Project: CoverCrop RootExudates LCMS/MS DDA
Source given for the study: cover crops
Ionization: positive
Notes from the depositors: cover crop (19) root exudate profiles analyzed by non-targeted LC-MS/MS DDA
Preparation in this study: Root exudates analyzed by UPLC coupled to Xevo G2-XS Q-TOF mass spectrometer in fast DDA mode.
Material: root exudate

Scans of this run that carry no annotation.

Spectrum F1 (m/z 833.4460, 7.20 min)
```
- [194.1248, 0.057]
- [231.0061, 0.052]
- [276.9588, 0.064]
- [331.1444, 0.059]
- [364.0449, 0.059]
- [382.2105, 0.057]
- [473.1443, 0.052]
- [514.9088, 0.052]
- [567.0931, 0.049]
- [593.3504, 0.069]
- [599.3376, 0.049]
- [658.6901, 0.052]
- [662.1360, 0.052]
- [710.9689, 0.067]
- [787.8292, 0.054]
- [802.2513, 0.062]
- [825.4626, 0.072]
- [833.4527, 1.000]
```

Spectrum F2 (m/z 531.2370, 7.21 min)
```
- [209.0838, 0.395]
- [226.1508, 0.407]
- [229.1302, 0.430]
- [241.0838, 0.326]
- [259.1217, 0.279]
- [266.2277, 0.605]
- [314.1515, 0.430]
- [335.0373, 0.326]
- [348.1566, 1.000]
- [361.9959, 0.407]
- [370.2679, 0.302]
- [371.1926, 0.721]
- [373.3822, 0.291]
- [394.1268, 0.337]
- [401.4215, 0.465]
- [408.1526, 0.640]
- [413.0038, 0.302]
- [429.2399, 0.279]
```

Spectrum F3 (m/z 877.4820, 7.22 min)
```
- [99.0482, 0.041]
- [200.9019, 0.058]
- [317.8901, 0.076]
- [345.1689, 0.045]
- [407.1365, 0.047]
- [419.8286, 0.039]
- [451.7839, 0.065]
- [491.2834, 0.045]
- [695.1104, 0.071]
- [741.1053, 0.043]
- [770.3054, 0.076]
- [831.2185, 0.050]
- [833.2166, 0.045]
- [840.4336, 0.097]
- [845.9003, 0.076]
- [848.7150, 0.039]
- [858.4585, 0.041]
- [877.4772, 1.000]
```

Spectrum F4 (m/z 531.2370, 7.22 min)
```
- [238.0790, 0.700]
- [243.1696, 0.901]
- [255.0197, 0.700]
- [282.1509, 1.000]
- [315.2325, 0.734]
- [331.2255, 0.800]
- [339.1310, 0.700]
- [355.0670, 0.800]
- [380.1470, 0.967]
- [404.2066, 1.000]
- [409.9465, 0.700]
- [411.8458, 0.700]
- [415.1403, 0.934]
- [450.9600, 0.901]
- [463.2487, 0.767]
- [478.2459, 0.834]
- [486.1123, 0.667]
- [513.2383, 0.734]
```

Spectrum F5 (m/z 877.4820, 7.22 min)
```
- [239.1489, 0.045]
- [526.2448, 0.042]
- [527.0975, 0.062]
- [530.8742, 0.038]
- [533.2926, 0.043]
- [565.8608, 0.049]
- [625.1422, 0.045]
- [641.7526, 0.057]
- [711.1643, 0.062]
- [721.9774, 0.040]
- [723.8188, 0.043]
- [762.6072, 0.060]
- [796.8065, 0.042]
- [797.0881, 0.040]
- [819.1193, 0.040]
- [841.8973, 0.045]
- [861.5132, 0.042]
- [877.4824, 1.000]
```

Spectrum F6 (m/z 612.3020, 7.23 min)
```
- [176.0340, 0.250]
- [204.1483, 0.660]
- [241.1797, 0.310]
- [248.1680, 0.230]
- [304.7493, 0.230]
- [353.1736, 0.220]
- [435.1359, 0.300]
- [437.1953, 1.000]
- [443.1904, 0.270]
- [466.2667, 0.720]
- [524.2180, 0.360]
- [531.0303, 0.260]
- [547.8948, 0.230]
- [548.7618, 0.240]
- [566.3535, 0.300]
- [570.8198, 0.260]
- [575.8036, 0.210]
- [603.8064, 0.210]
```

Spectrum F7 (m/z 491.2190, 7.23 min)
```
- [153.0826, 0.264]
- [181.0588, 0.560]
- [182.0674, 0.308]
- [219.0577, 0.308]
- [231.1034, 0.308]
- [271.2254, 0.407]
- [275.1318, 0.275]
- [278.1555, 0.231]
- [301.1241, 0.253]
- [329.0503, 0.396]
- [340.1603, 0.253]
- [340.9399, 0.264]
- [376.2114, 0.253]
- [389.1685, 0.494]
- [392.1015, 0.264]
- [426.9542, 0.286]
- [434.0312, 0.286]
- [435.1814, 1.000]
```

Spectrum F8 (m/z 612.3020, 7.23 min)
```
- [205.2021, 0.237]
- [229.0492, 0.299]
- [241.1526, 0.289]
- [281.0534, 0.258]
- [288.1256, 0.258]
- [303.1400, 0.227]
- [335.2456, 0.227]
- [361.2465, 0.247]
- [390.2007, 0.227]
- [400.2202, 0.237]
- [437.1559, 0.289]
- [466.2479, 0.278]
- [491.7404, 0.320]
- [517.7639, 1.000]
- [523.1008, 0.412]
- [538.4017, 0.856]
- [552.2124, 0.289]
- [579.8060, 0.529]
```

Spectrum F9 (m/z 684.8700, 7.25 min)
```
- [147.0789, 0.500]
- [196.1741, 0.438]
- [339.1856, 0.500]
- [355.1895, 0.521]
- [383.9146, 0.834]
- [406.1455, 0.459]
- [473.1697, 0.500]
- [511.1682, 0.583]
- [527.1194, 0.479]
- [544.1449, 1.000]
- [556.6772, 0.459]
- [562.9138, 0.521]
- [562.9333, 0.917]
- [588.8221, 0.521]
- [604.8425, 0.604]
- [627.2794, 0.459]
- [639.3081, 0.604]
- [645.2698, 0.521]
```

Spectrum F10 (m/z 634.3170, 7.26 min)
```
- [82.9474, 0.400]
- [259.0933, 0.440]
- [278.1504, 0.440]
- [301.0760, 0.940]
- [317.1870, 0.480]
- [329.1142, 0.440]
- [378.0919, 0.820]
- [387.1596, 0.420]
- [395.0091, 0.420]
- [445.9944, 0.580]
- [450.2276, 0.460]
- [462.1351, 0.480]
- [534.1212, 0.420]
- [563.7089, 0.420]
- [578.3704, 0.600]
- [588.1024, 1.000]
- [605.3106, 0.460]
- [627.4769, 0.640]
```

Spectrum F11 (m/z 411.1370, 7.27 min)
```
- [121.0725, 0.538]
- [155.0782, 0.525]
- [172.9783, 0.288]
- [217.1378, 0.300]
- [231.1446, 0.313]
- [250.0711, 0.438]
- [261.1430, 0.363]
- [268.2017, 0.625]
- [283.1396, 0.300]
- [293.1593, 0.325]
- [313.1593, 0.300]
- [314.2925, 0.425]
- [329.2310, 1.000]
- [333.1926, 0.425]
- [349.2428, 0.500]
- [351.1330, 0.932]
- [351.1473, 0.899]
- [371.1901, 0.338]
```

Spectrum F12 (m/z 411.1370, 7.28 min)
```
- [151.0478, 0.080]
- [193.1015, 0.115]
- [212.0509, 0.090]
- [225.1480, 0.080]
- [235.1056, 0.135]
- [261.1231, 0.080]
- [286.0201, 0.135]
- [298.2000, 0.122]
- [307.1654, 0.135]
- [308.1602, 0.094]
- [339.2172, 0.111]
- [345.1368, 0.094]
- [351.1456, 1.000]
- [358.2104, 0.184]
- [371.0881, 0.087]
- [371.1779, 0.115]
- [379.1488, 0.090]
- [394.1651, 0.083]
```

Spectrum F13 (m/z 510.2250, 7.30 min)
```
- [107.9701, 0.359]
- [109.0629, 0.406]
- [142.0522, 0.422]
- [151.1288, 0.375]
- [176.0312, 0.375]
- [229.0512, 0.406]
- [296.1337, 0.500]
- [307.1821, 0.391]
- [318.1966, 0.406]
- [371.9481, 0.484]
- [407.9364, 0.391]
- [450.3754, 0.594]
- [453.1251, 0.625]
- [463.2412, 0.406]
- [465.7771, 0.891]
- [466.0695, 0.359]
- [469.3090, 1.000]
- [496.7596, 0.610]
```

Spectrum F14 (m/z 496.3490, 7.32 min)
```
- [140.1128, 1.000]
- [140.1433, 0.253]
- [140.1504, 0.336]
- [186.9344, 0.343]
- [225.0837, 0.283]
- [251.0827, 0.273]
- [254.1308, 0.535]
- [265.1082, 0.333]
- [297.1616, 0.242]
- [309.1259, 0.212]
- [312.9044, 0.242]
- [337.9839, 0.394]
- [342.2592, 0.343]
- [427.3556, 0.242]
- [439.1779, 0.253]
- [452.2312, 0.475]
- [477.2575, 0.454]
- [479.2824, 0.303]
```

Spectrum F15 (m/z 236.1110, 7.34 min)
```
- [79.0594, 0.195]
- [97.1008, 0.233]
- [121.0695, 0.271]
- [126.9926, 0.271]
- [161.1124, 0.338]
- [171.1220, 0.406]
- [175.0593, 0.271]
- [176.0667, 0.549]
- [187.9911, 0.248]
- [194.0846, 0.233]
- [203.8001, 0.316]
- [208.1025, 0.406]
- [208.1142, 0.286]
- [219.0969, 0.210]
- [221.0424, 0.443]
- [221.1123, 0.395]
- [221.1219, 1.000]
- [221.1302, 0.392]
```

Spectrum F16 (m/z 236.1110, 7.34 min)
```
- [57.0344, 0.340]
- [91.0574, 0.193]
- [92.9726, 0.162]
- [119.0892, 0.298]
- [136.0229, 0.172]
- [137.0998, 0.136]
- [149.0460, 0.462]
- [149.0520, 0.194]
- [152.0691, 0.157]
- [171.1280, 0.157]
- [175.0584, 0.230]
- [190.0880, 0.152]
- [208.1125, 0.235]
- [220.1010, 0.162]
- [221.1214, 0.908]
- [221.1293, 1.000]
- [222.1228, 0.298]
- [236.1114, 0.272]
```

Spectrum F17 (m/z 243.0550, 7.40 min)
```
- [87.9406, 0.038]
- [93.0630, 0.033]
- [110.1073, 0.037]
- [129.0654, 0.061]
- [146.1112, 0.040]
- [153.1148, 0.040]
- [169.8543, 0.063]
- [184.1120, 0.036]
- [193.0949, 0.034]
- [195.0846, 0.082]
- [197.0418, 0.061]
- [208.1172, 0.037]
- [211.0599, 0.565]
- [212.0732, 0.040]
- [226.0813, 1.000]
- [227.0859, 0.243]
- [228.0523, 0.041]
- [228.1933, 0.058]
```

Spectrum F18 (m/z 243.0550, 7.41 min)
```
- [79.0562, 0.047]
- [83.0126, 0.042]
- [112.0742, 0.041]
- [161.0889, 0.052]
- [170.0937, 0.055]
- [173.1365, 0.071]
- [196.0580, 0.041]
- [197.0374, 0.071]
- [197.0475, 0.075]
- [202.0894, 0.063]
- [211.0542, 0.640]
- [212.0710, 0.160]
- [215.1538, 0.058]
- [225.0671, 0.134]
- [226.0811, 1.000]
- [226.0958, 0.156]
- [227.0858, 0.067]
- [227.0966, 0.066]
```

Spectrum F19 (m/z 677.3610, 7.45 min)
```
- [287.1758, 0.587]
- [317.0431, 0.400]
- [373.1322, 0.307]
- [414.8841, 0.307]
- [424.0198, 1.000]
- [439.2247, 0.320]
- [483.2321, 0.307]
- [490.0951, 0.413]
- [508.0697, 0.440]
- [558.9158, 0.640]
- [597.1618, 0.440]
- [634.1582, 0.413]
- [635.1810, 0.600]
- [637.9697, 0.507]
- [643.9935, 0.573]
- [651.3329, 0.307]
- [652.3262, 0.413]
- [660.7592, 0.307]
```

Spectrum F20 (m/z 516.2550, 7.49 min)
```
- [68.9984, 0.510]
- [208.1049, 0.531]
- [232.9817, 0.408]
- [251.1644, 1.000]
- [289.1795, 0.408]
- [291.1255, 0.470]
- [294.2864, 0.388]
- [311.1081, 0.490]
- [318.6599, 0.571]
- [320.1483, 0.470]
- [325.1547, 0.613]
- [365.0093, 0.674]
- [382.1699, 0.408]
- [385.1048, 0.408]
- [393.1706, 0.429]
- [418.1669, 0.551]
- [473.0117, 0.857]
- [487.2882, 0.429]
```

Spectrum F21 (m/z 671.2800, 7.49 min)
```
- [177.1154, 0.061]
- [367.8256, 0.073]
- [388.9174, 0.058]
- [428.7079, 0.055]
- [443.1189, 0.061]
- [460.2523, 0.096]
- [468.2524, 0.064]
- [507.2724, 0.058]
- [529.7348, 0.087]
- [561.9542, 0.108]
- [577.1931, 0.111]
- [582.2856, 0.070]
- [588.7059, 0.061]
- [589.2778, 0.082]
- [598.0977, 0.082]
- [614.8332, 0.061]
- [631.2274, 0.082]
- [671.2882, 1.000]
```

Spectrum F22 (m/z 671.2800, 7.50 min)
```
- [191.0785, 0.124]
- [261.0763, 0.061]
- [332.7501, 0.053]
- [350.1695, 0.097]
- [351.1441, 0.063]
- [371.1187, 0.068]
- [439.0038, 0.073]
- [493.3331, 0.092]
- [510.2277, 0.075]
- [549.9656, 0.051]
- [563.0613, 0.066]
- [576.0488, 0.049]
- [577.1191, 0.092]
- [580.8054, 0.049]
- [615.3884, 0.078]
- [615.4595, 0.063]
- [643.9770, 0.087]
- [671.2814, 1.000]
```

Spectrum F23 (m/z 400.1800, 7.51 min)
```
- [85.0375, 0.594]
- [168.0797, 0.521]
- [182.0963, 0.739]
- [201.1356, 0.725]
- [207.0622, 0.725]
- [232.0346, 0.493]
- [235.1328, 0.609]
- [258.1144, 0.768]
- [302.1936, 0.406]
- [318.1948, 0.406]
- [325.2301, 0.362]
- [328.1486, 0.362]
- [337.1732, 1.000]
- [359.1329, 0.391]
- [359.1524, 0.754]
- [366.2108, 0.580]
- [383.1099, 0.391]
- [400.1808, 0.391]
```

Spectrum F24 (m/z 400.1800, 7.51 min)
```
- [133.0286, 0.461]
- [147.1229, 0.692]
- [193.0179, 0.423]
- [197.1152, 0.404]
- [202.0462, 0.404]
- [207.1386, 0.423]
- [217.9776, 0.865]
- [233.1170, 0.500]
- [256.0088, 0.423]
- [278.9872, 0.692]
- [283.2207, 0.635]
- [300.0176, 0.442]
- [311.2037, 0.500]
- [333.2184, 0.423]
- [346.0384, 0.500]
- [355.1936, 0.923]
- [356.2038, 1.000]
- [360.8593, 0.500]
```

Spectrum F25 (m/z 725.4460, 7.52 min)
```
- [177.0164, 0.309]
- [262.0099, 0.355]
- [374.9536, 0.293]
- [420.9718, 0.370]
- [478.9938, 0.355]
- [532.0838, 0.401]
- [535.7382, 0.417]
- [580.9410, 0.293]
- [596.3887, 0.355]
- [621.1295, 0.340]
- [645.0257, 0.309]
- [654.9362, 0.401]
- [685.0498, 0.293]
- [685.0917, 0.309]
- [687.2676, 0.309]
- [708.3821, 0.370]
- [716.8378, 0.463]
- [725.4471, 1.000]
```

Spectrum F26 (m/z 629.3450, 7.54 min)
```
- [166.0865, 0.408]
- [177.9923, 0.408]
- [195.0085, 0.633]
- [207.0734, 0.592]
- [233.1213, 0.449]
- [273.1711, 0.388]
- [437.2957, 0.449]
- [439.1046, 0.408]
- [453.2527, 0.776]
- [483.0580, 0.388]
- [485.2444, 0.429]
- [495.9679, 0.388]
- [497.2833, 0.572]
- [503.2525, 1.000]
- [515.3431, 0.408]
- [525.7691, 0.388]
- [536.2490, 0.449]
- [584.1188, 0.408]
```

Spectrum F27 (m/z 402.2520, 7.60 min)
```
- [86.0444, 0.046]
- [107.9757, 0.046]
- [172.1316, 0.120]
- [172.1436, 0.046]
- [187.0941, 0.041]
- [230.1424, 0.048]
- [262.8352, 0.050]
- [279.1597, 0.076]
- [286.2044, 1.000]
- [287.1489, 0.063]
- [287.2089, 0.107]
- [290.9185, 0.044]
- [297.0522, 0.072]
- [303.1805, 0.046]
- [321.1349, 0.221]
- [331.2164, 0.044]
- [375.2213, 0.044]
- [402.2486, 0.083]
```

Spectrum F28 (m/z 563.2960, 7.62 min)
```
- [96.9989, 0.455]
- [188.1177, 0.637]
- [263.1296, 0.523]
- [271.1258, 0.568]
- [342.0629, 0.546]
- [358.6658, 0.546]
- [362.2116, 0.659]
- [381.1953, 0.750]
- [421.0411, 0.477]
- [431.8168, 1.000]
- [445.8621, 0.864]
- [466.0131, 0.455]
- [474.2712, 0.591]
- [475.9837, 0.455]
- [488.2986, 0.523]
- [499.2433, 0.546]
- [533.3154, 0.500]
- [535.2924, 0.500]
```

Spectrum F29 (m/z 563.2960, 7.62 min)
```
- [128.0616, 0.051]
- [150.0311, 0.041]
- [151.0847, 0.075]
- [200.1153, 0.075]
- [259.9471, 0.081]
- [290.1419, 0.039]
- [313.0987, 0.055]
- [326.2599, 0.067]
- [355.2656, 0.047]
- [360.0422, 0.055]
- [365.1850, 0.065]
- [401.2178, 0.055]
- [441.7959, 0.043]
- [464.3159, 0.055]
- [542.9125, 0.041]
- [545.3896, 0.053]
- [546.2454, 0.065]
- [563.2994, 1.000]
```

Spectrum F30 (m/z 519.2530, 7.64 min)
```
- [58.9635, 0.424]
- [153.0567, 0.373]
- [242.0973, 0.339]
- [305.9374, 0.356]
- [336.1711, 0.610]
- [341.1131, 0.356]
- [350.7019, 0.593]
- [373.1350, 0.424]
- [375.2031, 0.322]
- [392.1462, 0.322]
- [403.1500, 0.475]
- [418.9739, 0.322]
- [419.1498, 0.356]
- [460.1891, 1.000]
- [468.2077, 0.339]
- [469.2276, 0.356]
- [478.2800, 0.542]
- [483.1629, 0.441]
```

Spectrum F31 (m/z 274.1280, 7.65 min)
```
- [91.0501, 0.317]
- [120.0791, 0.318]
- [141.0730, 0.547]
- [160.1105, 0.508]
- [161.0942, 0.357]
- [175.0779, 0.286]
- [176.1230, 1.000]
- [190.1581, 0.349]
- [191.0728, 0.365]
- [204.0973, 0.365]
- [205.1036, 0.603]
- [214.1640, 0.429]
- [232.1159, 0.344]
- [232.1706, 0.810]
- [232.1819, 0.341]
- [244.1264, 0.334]
- [246.1292, 0.550]
- [259.1334, 0.452]
```

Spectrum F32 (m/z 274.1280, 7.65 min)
```
- [81.0683, 0.333]
- [105.0716, 0.279]
- [120.0785, 0.411]
- [167.0609, 0.302]
- [169.1020, 0.597]
- [172.1170, 0.535]
- [175.0844, 0.310]
- [204.0847, 0.287]
- [214.1528, 0.325]
- [216.1589, 0.264]
- [217.1014, 0.527]
- [219.1187, 0.395]
- [231.1103, 0.341]
- [232.1704, 1.000]
- [234.1922, 0.325]
- [256.2222, 0.264]
- [260.1508, 0.364]
- [274.1241, 0.329]
```

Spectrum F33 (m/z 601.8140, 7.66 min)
```
- [210.1015, 0.080]
- [217.1201, 0.117]
- [281.1441, 0.083]
- [307.1964, 0.077]
- [323.0916, 0.086]
- [324.1153, 0.077]
- [350.7150, 0.532]
- [365.1684, 0.114]
- [390.2205, 0.074]
- [402.1744, 0.074]
- [405.2124, 0.114]
- [411.2572, 0.138]
- [423.3017, 0.141]
- [431.7394, 0.098]
- [437.7448, 0.175]
- [449.8473, 0.074]
- [474.1657, 0.098]
- [601.8156, 1.000]
```

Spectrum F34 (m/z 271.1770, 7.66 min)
```
- [81.0683, 0.183]
- [93.0691, 0.132]
- [105.0697, 0.164]
- [145.1015, 1.000]
- [147.0472, 0.102]
- [148.0905, 0.126]
- [157.0963, 0.099]
- [173.1329, 0.113]
- [173.1438, 0.102]
- [199.1534, 0.108]
- [230.1393, 0.116]
- [230.1522, 0.141]
- [230.1602, 0.149]
- [239.0987, 0.099]
- [242.1884, 0.113]
- [253.1820, 0.105]
- [254.1688, 0.139]
- [271.1730, 0.142]
```

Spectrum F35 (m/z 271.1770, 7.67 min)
```
- [105.0703, 0.244]
- [107.0552, 0.167]
- [109.1035, 0.506]
- [128.0634, 0.378]
- [145.1062, 1.000]
- [148.0924, 0.288]
- [159.1134, 0.378]
- [160.1123, 0.359]
- [171.0983, 0.205]
- [171.1112, 0.250]
- [173.1218, 0.263]
- [188.1478, 0.223]
- [201.1726, 0.263]
- [207.1333, 0.218]
- [209.1246, 0.212]
- [224.1081, 0.224]
- [229.1988, 0.244]
- [236.1623, 0.263]
```

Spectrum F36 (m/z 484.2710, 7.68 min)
```
- [130.0375, 0.727]
- [153.1011, 0.757]
- [213.9905, 0.666]
- [214.1049, 0.727]
- [225.1630, 0.757]
- [239.1177, 0.788]
- [268.3029, 0.727]
- [283.1483, 0.636]
- [295.0161, 0.606]
- [296.1313, 0.757]
- [297.1538, 0.636]
- [301.0941, 0.727]
- [301.1810, 0.727]
- [361.0888, 1.000]
- [361.1222, 0.606]
- [384.2685, 0.606]
- [404.0932, 1.000]
- [433.1740, 0.606]
```

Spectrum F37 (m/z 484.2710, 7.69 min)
```
- [196.0808, 0.431]
- [205.0934, 0.414]
- [251.1449, 0.414]
- [259.1339, 0.638]
- [260.1660, 0.414]
- [273.1327, 0.569]
- [291.0500, 0.638]
- [293.0665, 0.896]
- [297.0321, 0.551]
- [368.1241, 0.396]
- [368.1429, 0.431]
- [371.3009, 0.431]
- [379.1718, 0.569]
- [384.0567, 0.638]
- [443.1353, 1.000]
- [444.1739, 0.414]
- [456.2138, 0.414]
- [484.2657, 0.431]
```

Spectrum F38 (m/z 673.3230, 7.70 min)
```
- [239.0672, 0.315]
- [261.1164, 1.000]
- [271.1704, 0.397]
- [275.1326, 0.356]
- [279.1009, 0.301]
- [329.1492, 0.356]
- [422.3016, 0.315]
- [460.2836, 0.425]
- [467.7722, 0.274]
- [474.8171, 0.274]
- [505.1977, 0.329]
- [551.9445, 0.315]
- [575.2493, 0.315]
- [598.3190, 0.288]
- [614.0271, 0.301]
- [642.3611, 0.452]
- [656.2791, 0.397]
- [664.7324, 0.288]
```

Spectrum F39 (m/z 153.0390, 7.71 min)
```
- [69.9930, 0.118]
- [71.9901, 0.076]
- [76.0316, 0.080]
- [91.0554, 0.080]
- [102.0478, 0.080]
- [108.0461, 0.097]
- [115.0587, 0.152]
- [125.0439, 0.085]
- [126.0422, 0.085]
- [126.0509, 0.102]
- [126.9604, 0.178]
- [127.0403, 0.089]
- [127.0543, 0.553]
- [127.0635, 0.123]
- [128.0462, 0.080]
- [128.0633, 0.110]
- [150.0446, 0.283]
- [151.0542, 1.000]
```

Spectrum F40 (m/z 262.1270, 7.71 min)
```
- [120.0822, 0.280]
- [137.1182, 0.307]
- [143.0825, 0.359]
- [151.1287, 0.236]
- [157.0990, 0.324]
- [164.1478, 0.254]
- [177.0741, 0.289]
- [177.1014, 0.307]
- [205.1079, 0.245]
- [206.1002, 0.342]
- [207.1217, 0.289]
- [219.1205, 0.377]
- [222.1802, 0.377]
- [232.1089, 0.553]
- [234.1289, 0.386]
- [246.1264, 0.515]
- [247.1352, 1.000]
- [248.1367, 0.394]
```

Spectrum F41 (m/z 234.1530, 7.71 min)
```
- [70.9800, 0.158]
- [93.0711, 0.086]
- [97.0682, 0.064]
- [105.0331, 1.000]
- [105.0418, 0.175]
- [106.0428, 0.138]
- [128.0614, 0.092]
- [135.0488, 0.083]
- [143.0866, 0.119]
- [169.1079, 0.120]
- [171.1166, 0.537]
- [173.0579, 0.138]
- [197.1031, 0.075]
- [198.1084, 0.069]
- [215.0518, 0.081]
- [215.1024, 0.073]
- [215.1122, 0.103]
- [219.0993, 0.079]
```

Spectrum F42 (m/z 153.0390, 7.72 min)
```
- [69.0064, 0.098]
- [70.9793, 0.098]
- [91.0522, 0.084]
- [100.9595, 0.088]
- [102.9572, 0.107]
- [124.9665, 0.084]
- [126.0461, 0.367]
- [126.0552, 0.265]
- [126.9566, 0.084]
- [126.9640, 0.186]
- [127.0576, 0.875]
- [128.0555, 0.098]
- [128.0595, 0.221]
- [128.9500, 0.084]
- [136.0399, 0.139]
- [150.0421, 0.177]
- [151.0529, 1.000]
- [151.0632, 0.572]
```

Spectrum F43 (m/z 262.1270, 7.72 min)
```
- [79.0533, 0.612]
- [134.0606, 0.433]
- [150.1287, 1.000]
- [177.0891, 0.582]
- [181.0658, 0.806]
- [190.1673, 0.493]
- [191.0759, 0.403]
- [191.1157, 0.448]
- [203.1299, 0.537]
- [206.0941, 0.403]
- [220.1154, 0.821]
- [220.1263, 0.567]
- [244.1255, 0.687]
- [246.1151, 0.582]
- [246.1331, 0.403]
- [247.1359, 0.956]
- [248.1373, 0.403]
- [262.1249, 0.702]
```

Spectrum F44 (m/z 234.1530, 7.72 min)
```
- [70.9802, 0.176]
- [70.9861, 0.167]
- [77.0368, 0.051]
- [77.0437, 0.050]
- [91.0589, 0.127]
- [105.0360, 1.000]
- [121.0685, 0.057]
- [142.0675, 0.050]
- [169.1025, 0.325]
- [171.1138, 0.185]
- [171.1246, 0.192]
- [173.0515, 0.062]
- [185.0269, 0.052]
- [187.1153, 0.086]
- [192.1059, 0.112]
- [197.0941, 0.139]
- [215.1095, 0.178]
- [220.1208, 0.053]
```

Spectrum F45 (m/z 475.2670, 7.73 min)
```
- [97.0402, 0.382]
- [137.0969, 0.368]
- [143.0815, 0.487]
- [169.1324, 0.447]
- [245.0462, 0.342]
- [253.1193, 0.289]
- [259.1498, 0.592]
- [280.0727, 0.329]
- [339.1239, 0.289]
- [376.2690, 1.000]
- [391.1299, 0.289]
- [394.0000, 0.342]
- [394.1461, 0.395]
- [400.0525, 0.316]
- [408.2404, 0.855]
- [413.0625, 0.382]
- [413.0830, 0.487]
- [415.1956, 0.579]
```

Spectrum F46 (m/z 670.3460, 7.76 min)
```
- [207.0557, 0.430]
- [273.1633, 0.882]
- [288.1866, 0.475]
- [415.2548, 0.430]
- [418.2148, 0.475]
- [425.1295, 0.452]
- [453.2454, 0.475]
- [494.2536, 0.566]
- [516.1772, 0.498]
- [565.1080, 0.792]
- [607.2615, 0.444]
- [607.2783, 1.000]
- [635.3550, 0.498]
- [643.0763, 0.430]
- [652.3711, 0.905]
- [654.3977, 0.543]
- [661.8011, 0.679]
- [667.3622, 0.452]
```

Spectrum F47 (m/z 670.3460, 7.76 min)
```
- [211.0924, 0.849]
- [223.0631, 0.636]
- [229.1617, 0.545]
- [256.1415, 0.606]
- [329.8204, 1.000]
- [332.0958, 0.818]
- [332.2163, 0.788]
- [333.2032, 0.606]
- [345.1723, 0.545]
- [348.1893, 0.545]
- [418.2036, 0.576]
- [437.2852, 0.879]
- [528.9858, 0.545]
- [571.7285, 0.758]
- [608.4257, 0.667]
- [627.3604, 0.606]
- [647.8596, 0.727]
- [660.3578, 0.636]
```

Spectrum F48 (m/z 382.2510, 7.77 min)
```
- [123.0784, 0.397]
- [163.0404, 0.382]
- [201.1042, 0.427]
- [203.1129, 0.550]
- [203.1388, 0.534]
- [204.1282, 0.885]
- [217.1269, 0.397]
- [223.0972, 0.412]
- [223.1345, 0.565]
- [249.1104, 0.382]
- [265.1544, 0.519]
- [300.2027, 1.000]
- [300.2161, 0.603]
- [319.1750, 0.382]
- [322.2914, 0.397]
- [330.1819, 0.397]
- [336.1636, 0.458]
- [341.1588, 0.519]
```

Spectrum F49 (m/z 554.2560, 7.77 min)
```
- [231.0688, 0.441]
- [245.1198, 0.335]
- [251.1432, 0.335]
- [277.1686, 0.388]
- [277.2487, 1.000]
- [295.1364, 0.335]
- [298.9747, 0.424]
- [299.0516, 0.353]
- [318.1442, 0.406]
- [340.1912, 0.477]
- [377.1246, 0.353]
- [401.9503, 0.494]
- [409.2201, 0.777]
- [425.2615, 0.353]
- [470.2162, 0.459]
- [513.2248, 0.335]
- [514.2776, 0.371]
- [554.2482, 0.353]
```

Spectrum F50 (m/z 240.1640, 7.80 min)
```
- [71.0484, 0.068]
- [95.0852, 0.244]
- [95.0915, 0.084]
- [97.0660, 0.075]
- [107.0856, 0.215]
- [115.0553, 0.056]
- [117.0677, 0.077]
- [118.0671, 0.061]
- [128.0610, 0.152]
- [130.1223, 1.000]
- [135.1230, 0.091]
- [139.0441, 0.075]
- [149.1346, 0.061]
- [153.0256, 0.063]
- [159.0246, 0.152]
- [181.1070, 0.077]
- [182.0942, 0.094]
- [212.2034, 0.129]
```

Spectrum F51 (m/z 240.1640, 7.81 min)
```
- [67.0565, 0.184]
- [77.0393, 0.065]
- [91.0540, 0.093]
- [93.0722, 0.074]
- [95.0855, 0.283]
- [95.0917, 0.087]
- [96.0913, 0.063]
- [107.0873, 0.134]
- [112.1134, 0.094]
- [130.1246, 1.000]
- [131.0940, 0.063]
- [159.0218, 0.142]
- [194.0995, 0.111]
- [197.1171, 0.072]
- [211.1001, 0.072]
- [211.1099, 0.076]
- [225.0697, 0.233]
- [225.0820, 0.087]
```

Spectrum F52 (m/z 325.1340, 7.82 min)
```
- [110.0345, 0.400]
- [110.0440, 0.757]
- [130.0435, 0.757]
- [151.1164, 1.000]
- [181.1166, 0.371]
- [197.0267, 0.528]
- [215.1460, 0.429]
- [219.1089, 0.500]
- [224.1510, 0.357]
- [253.0700, 0.486]
- [262.1352, 0.357]
- [266.1311, 0.528]
- [282.1912, 0.542]
- [283.1124, 0.357]
- [285.0999, 0.586]
- [285.1098, 0.843]
- [294.2233, 0.472]
- [308.1694, 0.872]
```

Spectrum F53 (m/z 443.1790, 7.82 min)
```
- [91.0539, 0.610]
- [103.0509, 0.756]
- [117.0602, 0.537]
- [134.8522, 0.512]
- [216.0616, 0.732]
- [217.1101, 0.854]
- [228.2375, 0.903]
- [266.0933, 0.585]
- [306.1604, 0.976]
- [317.1371, 0.659]
- [333.2005, 0.951]
- [351.1310, 1.000]
- [364.2301, 0.805]
- [370.1555, 0.512]
- [380.0418, 0.585]
- [389.2393, 0.610]
- [403.1974, 0.561]
- [425.1828, 0.756]
```

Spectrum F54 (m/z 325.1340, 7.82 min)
```
- [110.0194, 0.266]
- [137.0932, 0.383]
- [185.1025, 0.255]
- [187.0821, 0.266]
- [198.9354, 0.298]
- [201.1413, 0.255]
- [213.1200, 0.245]
- [215.1439, 1.000]
- [221.1464, 0.564]
- [222.0945, 0.308]
- [233.1585, 0.362]
- [236.1542, 0.330]
- [237.1125, 0.255]
- [252.1564, 0.298]
- [265.1655, 0.479]
- [280.1702, 0.818]
- [285.0899, 0.383]
- [309.2119, 0.277]
```

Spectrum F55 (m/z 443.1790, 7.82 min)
```
- [148.1108, 0.460]
- [163.1078, 0.400]
- [217.1223, 0.600]
- [226.0672, 0.400]
- [242.9336, 0.380]
- [256.9018, 0.380]
- [257.1472, 0.400]
- [281.1560, 0.520]
- [289.1183, 0.900]
- [295.1458, 0.460]
- [295.1703, 0.780]
- [314.2296, 0.400]
- [357.1483, 1.000]
- [384.2213, 0.420]
- [384.3306, 0.440]
- [402.0760, 0.760]
- [403.1907, 0.400]
- [427.0340, 0.500]
```

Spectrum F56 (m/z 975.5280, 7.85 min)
```
- [279.7040, 0.048]
- [281.1310, 0.038]
- [354.1363, 0.056]
- [473.2255, 0.040]
- [541.2467, 0.062]
- [614.3766, 0.042]
- [625.2635, 0.056]
- [625.3638, 0.062]
- [669.3022, 0.040]
- [703.3065, 0.064]
- [717.8311, 0.042]
- [785.1981, 0.086]
- [819.3847, 0.070]
- [882.4238, 0.040]
- [892.3465, 0.050]
- [893.6166, 0.042]
- [963.0515, 0.103]
- [975.5189, 1.000]
```

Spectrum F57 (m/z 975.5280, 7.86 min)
```
- [175.0963, 0.563]
- [207.0739, 0.625]
- [241.1690, 0.969]
- [319.1542, 0.687]
- [351.2183, 0.594]
- [601.0895, 0.625]
- [615.2095, 1.000]
- [637.0607, 0.625]
- [647.5045, 0.594]
- [648.3672, 0.563]
- [697.2313, 0.657]
- [715.3818, 0.782]
- [721.3933, 0.594]
- [892.3732, 0.969]
- [914.4471, 0.875]
- [929.3291, 0.844]
- [953.3455, 0.625]
- [967.8952, 0.782]
```

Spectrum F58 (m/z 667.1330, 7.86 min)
```
- [133.0306, 0.686]
- [140.0684, 0.657]
- [157.0520, 0.686]
- [249.1434, 0.600]
- [291.1663, 0.800]
- [332.1097, 0.657]
- [333.1138, 0.629]
- [500.1835, 0.886]
- [531.2692, 0.686]
- [544.8488, 0.971]
- [585.1722, 0.971]
- [585.2458, 0.743]
- [631.3156, 0.714]
- [638.2568, 0.743]
- [644.8204, 0.629]
- [648.8110, 1.000]
- [658.3770, 0.857]
- [660.0084, 0.800]
```

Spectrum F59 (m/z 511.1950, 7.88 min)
```
- [100.0478, 0.333]
- [114.1023, 0.347]
- [127.0703, 0.333]
- [140.0697, 0.347]
- [145.0937, 0.444]
- [147.1086, 0.486]
- [259.1588, 0.389]
- [391.1492, 0.597]
- [394.6776, 0.777]
- [396.4369, 0.305]
- [406.2032, 0.361]
- [425.1416, 1.000]
- [435.2585, 0.347]
- [458.2880, 0.389]
- [465.0978, 0.472]
- [468.1972, 0.347]
- [468.7285, 0.542]
- [493.2280, 0.444]
```

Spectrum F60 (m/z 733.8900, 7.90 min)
```
- [133.0856, 0.039]
- [306.7760, 0.044]
- [323.2076, 0.044]
- [401.2034, 0.050]
- [403.1001, 0.041]
- [410.0735, 0.057]
- [474.4818, 0.057]
- [482.7021, 0.068]
- [525.2568, 0.044]
- [611.0458, 0.039]
- [658.8198, 0.046]
- [674.3090, 0.039]
- [675.2410, 0.039]
- [719.3909, 0.081]
- [725.3200, 0.155]
- [733.8997, 1.000]
```
